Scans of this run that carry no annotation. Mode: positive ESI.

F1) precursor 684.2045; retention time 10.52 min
359.0193 = 1000 / 429.0818 = 679 / 355.0603 = 627 / 239.0783 = 453 / 341.0079 = 379 / 360.0201 = 347 / 225.0254 = 331 / 430.0832 = 287 / 299.0489 = 263 / 221.0663 = 236 / 167.0325 = 210 / 356.0607 = 210 / 284.9956 = 205 / 149.0197 = 193 / 361.0179 = 185 / 431.0809 = 173 / 342.0084 = 130 / 357.0588 = 109 / 418.9891 = 107 / 147.0398 = 100 / 281.0367 = 99 / 73.0104 = 91 / 240.0798 = 91 / 223.0465 = 81 / 207.0129 = 81 / 266.9852 = 73 / 400.9783 = 73 / 300.0507 = 73 / 343.0025 = 65 / 474.9998 = 58 / 226.0255 = 57 / 295.0907 = 57 / 285.9957 = 49 / 362.0176 = 46 / 432.0793 = 46 / 684.2072 = 45

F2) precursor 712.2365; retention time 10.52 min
430.3193 = 1000 / 709.1672 = 978 / 496.2705 = 561 / 608.3904 = 561 / 495.2589 = 544 / 710.5915 = 525 / 710.1548 = 514 / 552.3221 = 483 / 664.4666 = 472 / 436.2109 = 406 / 456.3469 = 322 / 551.3292 = 283 / 437.1872 = 267 / 472.3514 = 264 / 437.2201 = 250 / 73.0117 = 244 / 607.3823 = 239 / 430.0799 = 219 / 431.3157 = 219 / 609.3966 = 219 / 642.5116 = 211 / 508.0941 = 194 / 553.3221 = 194 / 207.0127 = 189 / 695.4498 = 183

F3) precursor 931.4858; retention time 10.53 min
863.4968 = 1000 / 864.5011 = 412 / 865.5027 = 144 / 651.3132 = 38 / 931.4836 = 38 / 866.4979 = 35 / 861.4802 = 34 / 583.2549 = 32 / 929.6274 = 32

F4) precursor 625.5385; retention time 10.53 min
625.5388 = 1000 / 622.0287 = 689 / 623.0329 = 286 / 540.0009 = 128 / 623.5223 = 56 / 477.9902 = 46 / 558.0142 = 43 / 624.0317 = 42 / 393.9624 = 40 / 541.0001 = 27 / 475.9827 = 27 / 413.9748 = 24 / 457.9826 = 18 / 415.9655 = 17 / 455.9872 = 17 / 559.1316 = 17 / 299.0528 = 15

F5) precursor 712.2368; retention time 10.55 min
709.1729 = 1000 / 495.2603 = 916 / 430.3237 = 892 / 710.1725 = 543 / 709.1333 = 422 / 710.5995 = 422 / 551.3348 = 403 / 607.3936 = 400 / 552.3300 = 395 / 664.4595 = 361 / 436.2133 = 355 / 608.3959 = 351 / 712.2372 = 319 / 456.3455 = 311 / 496.2648 = 271 / 613.4836 = 252 / 391.2020 = 247 / 359.0255 = 227 / 236.1385 = 217 / 429.0853 = 217 / 709.4670 = 207 / 673.5491 = 190 / 663.4675 = 188 / 441.2057 = 185

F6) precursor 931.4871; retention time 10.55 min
863.4973 = 1000 / 864.5023 = 529 / 865.5046 = 184 / 866.5029 = 51 / 931.4918 = 48 / 583.2557 = 40 / 861.4802 = 30 / 862.4773 = 22 / 607.2561 = 20

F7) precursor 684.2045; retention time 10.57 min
359.0196 = 1000 / 429.0833 = 605 / 355.0609 = 579 / 239.0786 = 492 / 225.0259 = 406 / 341.0082 = 370 / 360.0199 = 317 / 430.0839 = 258 / 299.0484 = 255 / 356.0606 = 245 / 167.0324 = 233 / 221.0662 = 227 / 284.9969 = 214 / 149.0202 = 206 / 361.0181 = 156 / 431.0799 = 155 / 418.9872 = 119 / 342.0085 = 118 / 73.0104 = 114 / 357.0580 = 109 / 240.0802 = 98 / 281.0372 = 92 / 266.9839 = 91 / 207.0140 = 90 / 400.9803 = 85 / 223.0481 = 82 / 147.0404 = 81 / 300.0500 = 80 / 343.0038 = 73 / 226.0261 = 69 / 241.0778 = 63 / 295.0900 = 62 / 285.9962 = 60 / 474.9958 = 52 / 222.0672 = 52 / 150.0218 = 45

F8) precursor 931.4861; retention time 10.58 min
863.4967 = 1000 / 864.5012 = 454 / 865.4993 = 203 / 583.2483 = 60 / 866.5009 = 53 / 861.4812 = 45 / 931.4933 = 34 / 607.2551 = 26

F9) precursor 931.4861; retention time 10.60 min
863.4957 = 1000 / 864.5005 = 531 / 865.5003 = 170 / 583.2513 = 45 / 866.5023 = 43 / 861.4840 = 32 / 931.4914 = 26

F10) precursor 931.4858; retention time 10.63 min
863.4962 = 1000 / 864.5010 = 542 / 865.5003 = 182 / 866.4997 = 45 / 583.2474 = 38 / 931.4821 = 32 / 861.4833 = 29 / 862.4809 = 22

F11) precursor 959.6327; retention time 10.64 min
959.6307 = 1000 / 593.3134 = 989 / 681.3286 = 529 / 594.3174 = 525 / 682.3341 = 202 / 885.5604 = 174 / 595.3218 = 122 / 607.2560 = 110 / 872.6208 = 104 / 886.5665 = 104 / 565.2460 = 94 / 873.6327 = 74 / 889.5129 = 74 / 608.2625 = 70 / 621.3077 = 64 / 683.3401 = 55 / 680.3232 = 51 / 799.5587 = 50 / 606.2448 = 49 / 622.3109 = 40 / 890.5153 = 40 / 566.2499 = 36 / 503.2416 = 35 / 299.0491 = 28 / 887.5643 = 27 / 874.6265 = 25 / 800.5527 = 23 / 281.0406 = 22 / 596.3226 = 22 / 359.0161 = 21

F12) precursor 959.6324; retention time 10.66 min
959.6287 = 1000 / 593.3123 = 938 / 681.3306 = 849 / 594.3145 = 573 / 885.5609 = 330 / 682.3306 = 269 / 607.2551 = 253 / 886.5626 = 215 / 621.3116 = 189 / 565.2445 = 175 / 595.3193 = 163 / 566.2420 = 125 / 889.5107 = 121 / 606.2503 = 93 / 683.3341 = 84 / 872.6255 = 80 / 503.2373 = 78 / 622.3112 = 73 / 608.2587 = 72 / 799.5550 = 66 / 521.2442 = 55 / 890.5125 = 55 / 522.2610 = 46 / 873.6235 = 45 / 887.5750 = 41 / 680.3208 = 40 / 891.5148 = 38 / 567.2485 = 34 / 504.2395 = 32 / 653.2552 = 32 / 520.2490 = 31 / 897.4824 = 31 / 800.5511 = 29 / 843.5455 = 28 / 593.2056 = 24 / 609.2625 = 23

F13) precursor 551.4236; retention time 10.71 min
459.3577 = 1000 / 205.1394 = 799 / 551.4233 = 403 / 460.3602 = 345 / 119.0566 = 318 / 171.0951 = 235 / 147.0915 = 214 / 191.1225 = 207 / 133.0735 = 200 / 121.0722 = 199 / 157.0772 = 180 / 145.0758 = 170 / 105.0386 = 164 / 135.0540 = 164 / 161.1084 = 163 / 267.1955 = 162 / 159.0926 = 160 / 197.1114 = 155 / 95.0529 = 145 / 107.0552 = 131 / 123.0886 = 128 / 175.1262 = 121 / 177.1418 = 121 / 211.1303 = 114 / 269.1753 = 112 / 209.1123 = 108 / 183.0949 = 108 / 173.1091 = 104 / 206.1417 = 103 / 109.0704 = 103 / 165.1044 = 100 / 149.0715 = 98 / 143.0597 = 98 / 135.0897 = 98 / 353.2728 = 98 / 185.1118 = 96

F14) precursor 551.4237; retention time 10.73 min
459.3573 = 1000 / 205.1394 = 664 / 551.4227 = 401 / 460.3602 = 370 / 119.0565 = 287 / 191.1221 = 230 / 157.0769 = 213 / 147.0914 = 211 / 183.0953 = 177 / 133.0739 = 173 / 121.0729 = 172 / 171.0943 = 172 / 135.0538 = 159 / 107.0554 = 142 / 95.0532 = 142 / 145.0756 = 141 / 161.1084 = 136 / 159.0919 = 134 / 177.1414 = 130 / 175.1248 = 128 / 105.0388 = 121 / 211.1285 = 119 / 267.1956 = 112 / 209.1135 = 110 / 197.1122 = 110 / 269.1779 = 107 / 206.1437 = 107 / 169.0781 = 104 / 123.0888 = 102 / 173.1096 = 99 / 367.2909 = 98 / 149.0706 = 96 / 187.1267 = 93 / 185.1105 = 91 / 203.1597 = 89 / 393.3069 = 89

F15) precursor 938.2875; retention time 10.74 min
355.0608 = 1000 / 237.0626 = 577 / 429.0826 = 485 / 371.0922 = 431 / 356.0602 = 352 / 359.0202 = 325 / 299.0494 = 278 / 284.9962 = 170 / 357.0582 = 166 / 445.1146 = 150 / 430.0834 = 144 / 372.0932 = 141 / 238.0642 = 140 / 223.0466 = 106 / 341.0078 = 100 / 281.0370 = 99 / 431.0799 = 98 / 373.0874 = 94 / 297.0682 = 92 / 360.0223 = 87 / 361.0185 = 78 / 300.0492 = 73 / 167.0324 = 62 / 225.0245 = 61 / 239.0646 = 58 / 446.1154 = 53 / 221.0669 = 50 / 149.0191 = 47 / 311.0868 = 47 / 358.0568 = 46 / 301.0482 = 46 / 503.1052 = 45 / 266.9853 = 39 / 415.0287 = 38 / 447.1124 = 36 / 285.9967 = 28

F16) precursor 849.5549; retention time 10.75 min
535.2318 = 1000 / 553.2422 = 426 / 534.2255 = 376 / 536.2338 = 374 / 554.2453 = 139 / 517.2214 = 117 / 571.2208 = 117 / 355.0594 = 111 / 537.2393 = 84 / 552.2360 = 74 / 518.2279 = 66 / 299.0474 = 47 / 572.2183 = 40 / 575.2110 = 38 / 475.2092 = 37 / 371.0935 = 36 / 573.2211 = 35 / 356.0619 = 32 / 555.2471 = 32 / 476.2104 = 28 / 430.0875 = 28 / 373.0959 = 27 / 297.0735 = 27 / 445.1136 = 26 / 359.0257 = 25 / 223.0443 = 22

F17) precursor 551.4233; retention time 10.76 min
459.3567 = 1000 / 205.1396 = 672 / 551.4233 = 375 / 460.3604 = 308 / 119.0568 = 275 / 157.0773 = 264 / 171.0938 = 203 / 191.1219 = 201 / 121.0725 = 198 / 133.0735 = 173 / 145.0762 = 168 / 147.0914 = 164 / 197.1123 = 161 / 161.1077 = 156 / 173.1101 = 148 / 206.1432 = 142 / 183.0942 = 136 / 177.1418 = 132 / 135.0539 = 132 / 169.0783 = 129 / 175.1255 = 125 / 107.0554 = 125 / 209.1132 = 123 / 159.0933 = 121 / 267.1974 = 117 / 95.0531 = 116 / 149.0717 = 114 / 187.1274 = 113 / 211.1289 = 112 / 123.0883 = 110 / 135.0901 = 103 / 165.1045 = 103 / 269.1771 = 102 / 109.0703 = 99 / 353.2742 = 99 / 163.1258 = 95

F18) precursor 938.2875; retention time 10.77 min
355.0605 = 1000 / 237.0624 = 577 / 371.0921 = 388 / 429.0828 = 374 / 359.0186 = 338 / 356.0617 = 323 / 299.0493 = 319 / 430.0829 = 195 / 357.0594 = 189 / 372.0936 = 162 / 238.0632 = 147 / 445.1145 = 147 / 284.9965 = 142 / 223.0458 = 137 / 360.0204 = 107 / 300.0501 = 96 / 341.0069 = 94 / 281.0378 = 94 / 373.0858 = 94 / 431.0803 = 83 / 239.0697 = 79 / 446.1149 = 76 / 297.0691 = 69 / 361.0179 = 69 / 225.0260 = 64 / 415.0299 = 47 / 167.0311 = 44 / 149.0205 = 42 / 221.0674 = 41 / 447.1113 = 39 / 301.0469 = 39 / 311.0869 = 37 / 224.0470 = 36 / 342.0092 = 35 / 285.9937 = 34 / 503.1075 = 32

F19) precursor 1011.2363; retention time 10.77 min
943.2457 = 1000 / 944.2462 = 900 / 945.2473 = 726 / 541.1179 = 468 / 447.0859 = 466 / 946.2457 = 411 / 542.1193 = 227 / 448.0875 = 225 / 373.0632 = 173 / 947.2472 = 164 / 521.1039 = 163 / 449.0819 = 142 / 615.1386 = 134 / 543.1166 = 127 / 467.0953 = 110 / 616.1391 = 72 / 522.1062 = 64 / 544.1175 = 62 / 948.2476 = 52 / 617.1350 = 48 / 468.0963 = 47 / 469.1005 = 41 / 374.0620 = 35 / 523.1019 = 34 / 299.0401 = 33 / 450.0862 = 30 / 355.0572 = 26 / 966.2313 = 26 / 225.0199 = 22 / 150.9925 = 20

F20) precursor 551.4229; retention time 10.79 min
459.3570 = 1000 / 205.1391 = 631 / 551.4225 = 426 / 460.3609 = 386 / 119.0564 = 284 / 191.1221 = 230 / 157.0766 = 203 / 147.0915 = 182 / 183.0945 = 169 / 121.0725 = 164 / 133.0744 = 157 / 135.0538 = 155 / 171.0943 = 145 / 145.0755 = 143 / 107.0547 = 136 / 211.1292 = 126 / 105.0392 = 124 / 161.1082 = 123 / 187.1269 = 120 / 177.1418 = 119 / 197.1120 = 119 / 209.1135 = 117 / 95.0535 = 114 / 159.0934 = 113 / 135.0900 = 110 / 109.0707 = 110 / 267.1961 = 108 / 123.0878 = 107 / 173.1093 = 104 / 165.1038 = 103 / 185.1105 = 102 / 203.1590 = 96 / 163.1253 = 87 / 149.0706 = 84 / 353.2761 = 81 / 143.0593 = 78

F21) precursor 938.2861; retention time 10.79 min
355.0604 = 1000 / 237.0627 = 556 / 371.0924 = 417 / 429.0824 = 391 / 356.0610 = 335 / 359.0193 = 318 / 299.0494 = 299 / 357.0585 = 187 / 430.0841 = 164 / 445.1137 = 153 / 372.0932 = 147 / 223.0457 = 137 / 238.0631 = 115 / 284.9962 = 112 / 281.0368 = 106 / 341.0078 = 105 / 373.0883 = 98 / 431.0807 = 97 / 360.0196 = 95 / 239.0721 = 87 / 300.0497 = 85 / 361.0181 = 70 / 446.1163 = 69 / 297.0710 = 66 / 225.0261 = 55 / 415.0305 = 46 / 167.0325 = 43 / 358.0602 = 43 / 149.0198 = 40 / 301.0457 = 39 / 447.1099 = 39 / 503.1052 = 38 / 311.0855 = 35 / 266.9835 = 32 / 282.0376 = 32 / 221.0676 = 30

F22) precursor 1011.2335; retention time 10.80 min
943.2452 = 1000 / 944.2452 = 898 / 945.2460 = 780 / 447.0853 = 558 / 541.1178 = 474 / 946.2470 = 365 / 542.1196 = 239 / 448.0865 = 220 / 373.0636 = 163 / 947.2443 = 150 / 615.1402 = 136 / 543.1172 = 128 / 521.1052 = 125 / 467.0993 = 102 / 616.1389 = 88 / 522.1067 = 83 / 449.0842 = 82 / 948.2465 = 58 / 468.0976 = 47 / 523.1028 = 46 / 617.1337 = 44 / 374.0609 = 41 / 299.0423 = 32 / 225.0170 = 31 / 544.1147 = 30 / 469.0986 = 29 / 450.0835 = 25

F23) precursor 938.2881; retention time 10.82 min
355.0603 = 1000 / 237.0624 = 628 / 371.0921 = 393 / 429.0824 = 354 / 356.0613 = 351 / 359.0190 = 326 / 299.0493 = 289 / 357.0589 = 200 / 430.0824 = 152 / 284.9965 = 138 / 372.0932 = 137 / 445.1148 = 132 / 238.0636 = 122 / 223.0459 = 116 / 341.0082 = 115 / 281.0373 = 105 / 360.0200 = 95 / 373.0849 = 95 / 431.0800 = 92 / 239.0744 = 84 / 297.0700 = 74 / 300.0498 = 70 / 225.0253 = 69 / 361.0168 = 56 / 446.1153 = 51 / 221.0661 = 48 / 415.0292 = 47 / 167.0324 = 41 / 311.0856 = 41 / 266.9842 = 41 / 285.9970 = 39 / 503.1027 = 38 / 149.0201 = 38 / 301.0477 = 38 / 282.0390 = 38 / 358.0600 = 37

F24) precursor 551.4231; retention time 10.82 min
459.3576 = 1000 / 205.1392 = 662 / 551.4238 = 411 / 460.3598 = 345 / 119.0566 = 323 / 191.1225 = 241 / 147.0916 = 193 / 171.0948 = 179 / 121.0726 = 174 / 161.1089 = 164 / 157.0766 = 160 / 183.0955 = 155 / 177.1422 = 151 / 159.0920 = 149 / 145.0755 = 145 / 137.1061 = 135 / 197.1123 = 134 / 133.0743 = 131 / 209.1142 = 127 / 175.1256 = 123 / 107.0548 = 116 / 135.0543 = 116 / 269.1764 = 110 / 267.1960 = 108 / 211.1296 = 107 / 185.1102 = 104 / 206.1434 = 103 / 123.0888 = 101 / 189.1419 = 99 / 173.1105 = 95 / 135.0906 = 92 / 165.1037 = 85 / 217.1395 = 83 / 193.1380 = 81 / 105.0391 = 81 / 367.2894 = 80

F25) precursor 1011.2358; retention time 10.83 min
943.2465 = 1000 / 944.2481 = 881 / 945.2480 = 735 / 447.0859 = 558 / 541.1186 = 434 / 946.2460 = 401 / 542.1183 = 193 / 448.0867 = 165 / 543.1172 = 157 / 947.2433 = 143 / 521.1068 = 126 / 615.1384 = 119 / 449.0836 = 112 / 373.0634 = 100 / 467.0967 = 87 / 616.1417 = 80 / 522.1096 = 71 / 948.2448 = 57 / 617.1412 = 54 / 468.0997 = 45 / 374.0658 = 41 / 544.1152 = 39 / 523.1060 = 39 / 299.0431 = 27 / 450.0836 = 27 / 469.0940 = 24 / 618.1386 = 21

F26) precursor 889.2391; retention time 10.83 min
355.0600 = 1000 / 359.0193 = 804 / 429.0815 = 531 / 299.0491 = 523 / 239.0780 = 504 / 356.0612 = 349 / 225.0254 = 326 / 360.0199 = 244 / 430.0832 = 242 / 341.0076 = 235 / 167.0321 = 210 / 357.0569 = 208 / 221.0648 = 193 / 284.9978 = 168 / 149.0188 = 163 / 415.0289 = 154 / 300.0514 = 153 / 281.0367 = 137 / 361.0146 = 135 / 431.0846 = 118 / 342.0077 = 102 / 240.0768 = 90 / 147.0402 = 87 / 295.0876 = 80 / 418.9873 = 78 / 615.5004 = 77 / 416.0302 = 76 / 207.0141 = 75 / 266.9849 = 73 / 226.0262 = 71 / 73.0101 = 68 / 222.0652 = 65 / 301.0478 = 64 / 400.9789 = 62 / 611.2791 = 62 / 344.9691 = 58

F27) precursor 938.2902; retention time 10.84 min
355.0602 = 1000 / 237.0625 = 654 / 371.0929 = 420 / 429.0824 = 363 / 356.0616 = 357 / 359.0198 = 351 / 299.0491 = 292 / 357.0590 = 200 / 430.0836 = 143 / 223.0456 = 140 / 238.0640 = 139 / 284.9955 = 138 / 372.0941 = 136 / 445.1145 = 133 / 360.0201 = 124 / 281.0381 = 102 / 341.0063 = 100 / 431.0822 = 95 / 373.0839 = 82 / 361.0180 = 80 / 300.0502 = 77 / 297.0708 = 75 / 239.0695 = 72 / 225.0261 = 72 / 415.0308 = 60 / 446.1147 = 60 / 266.9844 = 54 / 149.0194 = 52 / 342.0080 = 50 / 221.0662 = 49 / 167.0319 = 47 / 358.0592 = 44 / 301.0487 = 44 / 285.9977 = 44 / 311.0859 = 42 / 503.1018 = 39

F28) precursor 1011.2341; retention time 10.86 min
944.2502 = 1000 / 943.2482 = 917 / 945.2503 = 741 / 541.1183 = 608 / 447.0885 = 604 / 946.2453 = 442 / 615.1418 = 267 / 542.1207 = 252 / 448.0824 = 224 / 543.1215 = 198 / 521.1036 = 185 / 373.0605 = 171 / 522.1110 = 144 / 947.2581 = 133 / 616.1417 = 117 / 467.0983 = 99 / 449.0902 = 91 / 544.1194 = 91 / 468.0982 = 88 / 617.1559 = 85 / 299.0406 = 69 / 450.0942 = 64 / 237.0602 = 62 / 948.2481 = 60 / 300.0560 = 53 / 429.0764 = 49 / 730.2679 = 42 / 355.0571 = 38 / 523.0905 = 36

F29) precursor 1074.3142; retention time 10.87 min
355.0604 = 1000 / 371.0922 = 465 / 356.0611 = 357 / 429.0824 = 337 / 299.0492 = 311 / 359.0186 = 301 / 357.0582 = 198 / 372.0930 = 180 / 445.1140 = 169 / 430.0830 = 130 / 373.0878 = 127 / 223.0459 = 125 / 284.9956 = 121 / 431.0807 = 108 / 360.0205 = 99 / 341.0081 = 96 / 281.0372 = 95 / 300.0494 = 93 / 503.1031 = 72 / 297.0705 = 70 / 446.1171 = 67 / 239.0790 = 67 / 361.0186 = 60 / 415.0294 = 59 / 447.1115 = 58 / 167.0318 = 51 / 301.0463 = 46 / 358.0590 = 44 / 225.0251 = 40 / 149.0190 = 38 / 266.9835 = 38 / 342.0077 = 36 / 374.0869 = 31 / 282.0386 = 29 / 504.1021 = 28 / 221.0665 = 28

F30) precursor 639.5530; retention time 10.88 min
639.5541 = 1000 / 637.5352 = 25 / 637.1423 = 8

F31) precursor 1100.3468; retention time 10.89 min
541.1183 = 1000 / 542.1208 = 346 / 615.1370 = 326 / 543.1171 = 293 / 355.0614 = 256 / 467.0960 = 254 / 581.1110 = 214 / 299.0500 = 182 / 616.1420 = 162 / 239.0786 = 158 / 356.0619 = 128 / 544.1161 = 128 / 357.0587 = 122 / 582.1131 = 110 / 1098.2308 = 109 / 468.0992 = 108 / 1097.2444 = 106 / 429.0819 = 104 / 221.0658 = 92 / 583.1102 = 83 / 617.1372 = 81 / 618.1345 = 81 / 433.0712 = 76 / 225.0259 = 75 / 655.1299 = 75 / 689.1562 = 69 / 359.0168 = 66 / 431.0776 = 60 / 430.0804 = 59 / 584.1062 = 53 / 360.0190 = 50 / 656.1331 = 48 / 240.0786 = 45 / 507.0932 = 45 / 469.0913 = 42 / 211.0014 = 42

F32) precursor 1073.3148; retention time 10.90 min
355.0605 = 1000 / 371.0923 = 441 / 429.0822 = 361 / 356.0611 = 325 / 299.0496 = 310 / 359.0187 = 301 / 357.0589 = 173 / 372.0927 = 162 / 445.1143 = 158 / 430.0830 = 123 / 223.0464 = 122 / 284.9970 = 116 / 373.0867 = 113 / 360.0191 = 106 / 341.0072 = 92 / 281.0374 = 90 / 297.0709 = 79 / 300.0502 = 77 / 446.1146 = 74 / 431.0819 = 73 / 225.0258 = 61 / 361.0175 = 58 / 503.1031 = 53 / 415.0277 = 52 / 239.0784 = 52 / 358.0597 = 44 / 447.1124 = 43 / 167.0317 = 42 / 149.0194 = 39 / 266.9845 = 37 / 301.0457 = 35 / 432.0822 = 31 / 224.0455 = 30 / 282.0375 = 29 / 342.0093 = 29 / 285.9968 = 28

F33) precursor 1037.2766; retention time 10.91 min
355.0608 = 1000 / 299.0495 = 700 / 239.0781 = 568 / 359.0192 = 425 / 221.0667 = 313 / 356.0622 = 311 / 429.0822 = 280 / 281.0371 = 234 / 225.0252 = 216 / 149.0202 = 214 / 357.0585 = 207 / 300.0501 = 197 / 415.0297 = 196 / 167.0322 = 162 / 240.0790 = 131 / 360.0197 = 126 / 295.0899 = 112 / 284.9966 = 109 / 430.0821 = 107 / 341.0060 = 102 / 503.1018 = 95 / 416.0288 = 82 / 301.0470 = 78 / 431.0794 = 77 / 344.9672 = 67 / 147.0395 = 67 / 241.0751 = 58 / 417.0254 = 58 / 222.0680 = 57 / 226.0274 = 56 / 207.0139 = 56 / 361.0198 = 55 / 418.9894 = 50 / 282.0365 = 48 / 266.9852 = 46 / 73.0103 = 42

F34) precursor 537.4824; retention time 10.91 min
537.4821 = 1000 / 282.2676 = 41 / 299.0480 = 35 / 355.0581 = 24 / 281.2852 = 23 / 223.0436 = 22 / 283.2769 = 20 / 284.9983 = 16 / 299.2881 = 16

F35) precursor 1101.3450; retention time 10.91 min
541.1187 = 1000 / 542.1169 = 490 / 467.0977 = 372 / 543.1163 = 317 / 615.1394 = 306 / 355.0603 = 271 / 356.0605 = 208 / 581.1094 = 189 / 617.1414 = 178 / 616.1387 = 177 / 239.0792 = 168 / 299.0515 = 161 / 582.1146 = 117 / 655.1332 = 116 / 468.0960 = 109 / 359.0204 = 103 / 221.0661 = 98 / 544.1165 = 98 / 507.0911 = 86 / 357.0541 = 83 / 583.1109 = 82 / 1098.2380 = 80 / 656.1313 = 76 / 429.0821 = 72 / 689.1509 = 69 / 430.0836 = 66 / 167.0338 = 66 / 415.0344 = 63 / 1097.2341 = 62 / 225.0229 = 57 / 618.1335 = 56 / 281.0363 = 55 / 431.0791 = 54 / 504.1032 = 54 / 223.0448 = 53 / 300.0507 = 51

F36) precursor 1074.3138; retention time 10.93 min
355.0604 = 1000 / 371.0927 = 441 / 429.0826 = 343 / 356.0609 = 331 / 299.0492 = 328 / 359.0193 = 286 / 357.0581 = 222 / 445.1147 = 201 / 372.0923 = 177 / 430.0841 = 134 / 223.0460 = 121 / 373.0869 = 110 / 284.9960 = 110 / 360.0199 = 102 / 341.0077 = 90 / 281.0366 = 89 / 431.0807 = 84 / 300.0509 = 84 / 446.1146 = 78 / 297.0684 = 66 / 239.0784 = 66 / 361.0168 = 65 / 503.1024 = 61 / 415.0276 = 59 / 225.0254 = 54 / 447.1127 = 52 / 167.0328 = 50 / 149.0211 = 46 / 301.0472 = 45 / 358.0585 = 43 / 221.0667 = 41 / 266.9850 = 34 / 432.0806 = 32 / 342.0081 = 32 / 504.1037 = 30 / 374.0875 = 29

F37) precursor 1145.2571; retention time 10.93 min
541.1182 = 1000 / 1077.2693 = 712 / 1078.2708 = 676 / 1079.2700 = 642 / 542.1198 = 497 / 1080.2695 = 386 / 615.1395 = 349 / 581.1102 = 316 / 543.1169 = 278 / 467.0976 = 230 / 1081.2656 = 202 / 616.1390 = 200 / 582.1115 = 184 / 583.1109 = 138 / 617.1382 = 117 / 655.1337 = 114 / 507.0905 = 110 / 468.0972 = 107 / 544.1165 = 96 / 656.1330 = 88 / 1082.2708 = 76 / 689.1566 = 60 / 508.0914 = 58 / 690.1625 = 57 / 469.0972 = 52 / 433.0671 = 51 / 657.1310 = 47 / 618.1421 = 47 / 509.0881 = 40 / 691.1573 = 34 / 1101.2585 = 31 / 619.1346 = 31 / 211.0003 = 29 / 285.0263 = 29 / 1083.2593 = 24 / 359.0522 = 23

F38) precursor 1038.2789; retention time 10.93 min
355.0601 = 1000 / 299.0487 = 629 / 239.0781 = 519 / 359.0204 = 348 / 356.0609 = 320 / 221.0659 = 250 / 429.0816 = 247 / 281.0364 = 225 / 225.0257 = 217 / 415.0294 = 203 / 357.0587 = 202 / 300.0494 = 195 / 149.0194 = 142 / 167.0315 = 139 / 240.0786 = 107 / 430.0829 = 107 / 284.9963 = 95 / 503.1036 = 94 / 341.0081 = 92 / 360.0194 = 90 / 301.0472 = 84 / 147.0406 = 83 / 295.0908 = 83 / 416.0312 = 73 / 222.0660 = 70 / 431.0809 = 69 / 241.0765 = 61 / 417.0277 = 56 / 373.0735 = 51 / 361.0177 = 51 / 282.0364 = 48 / 418.9861 = 47 / 504.1066 = 43 / 369.1149 = 41 / 344.9673 = 40 / 505.1057 = 39

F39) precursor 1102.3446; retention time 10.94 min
541.1185 = 1000 / 542.1193 = 520 / 543.1182 = 424 / 467.0968 = 338 / 616.1428 = 332 / 615.1375 = 292 / 355.0598 = 227 / 581.1068 = 187 / 356.0617 = 185 / 544.1194 = 162 / 507.0961 = 125 / 468.1000 = 125 / 617.1395 = 124 / 299.0478 = 119 / 239.0784 = 115 / 655.1400 = 115 / 582.1089 = 101 / 281.0356 = 94 / 469.0986 = 90 / 149.0195 = 88 / 583.1121 = 84 / 357.0622 = 83 / 223.0464 = 81 / 430.0803 = 79 / 210.9990 = 79 / 689.1611 = 77 / 656.1277 = 73 / 359.0201 = 67 / 545.1146 = 64 / 1099.2266 = 59 / 429.0755 = 59 / 433.0665 = 57 / 417.0315 = 57 / 431.0844 = 56 / 240.0793 = 56 / 167.0307 = 52

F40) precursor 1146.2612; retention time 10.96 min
541.1187 = 1000 / 1077.2705 = 749 / 1079.2704 = 714 / 1078.2697 = 671 / 542.1188 = 506 / 615.1389 = 399 / 581.1127 = 388 / 1080.2697 = 385 / 543.1181 = 329 / 1081.2677 = 231 / 467.0975 = 214 / 616.1392 = 184 / 582.1110 = 172 / 468.0999 = 130 / 655.1309 = 119 / 583.1115 = 117 / 617.1412 = 113 / 544.1172 = 103 / 507.0907 = 99 / 656.1340 = 82 / 689.1602 = 73 / 1082.2684 = 67 / 618.1413 = 57 / 657.1354 = 52 / 433.0687 = 49 / 469.0951 = 48 / 508.0901 = 37 / 584.1125 = 36 / 690.1602 = 36 / 1083.2644 = 31 / 509.0911 = 28 / 658.1332 = 28 / 210.9995 = 27 / 359.0481 = 25 / 285.0236 = 24 / 763.1808 = 23

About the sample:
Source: Cyanobacteria
Instrument: maXis
Preparation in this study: Extracts and SPE fractions; UltiMate 3000 UPLC, Kinetex 1.7 um C18 column (50x2.1 mm), maXis Impact HD Q-TOF with ESI, Bruker.
Method: C18 reversed phase, ESI, maXis Q-TOF
Dataset: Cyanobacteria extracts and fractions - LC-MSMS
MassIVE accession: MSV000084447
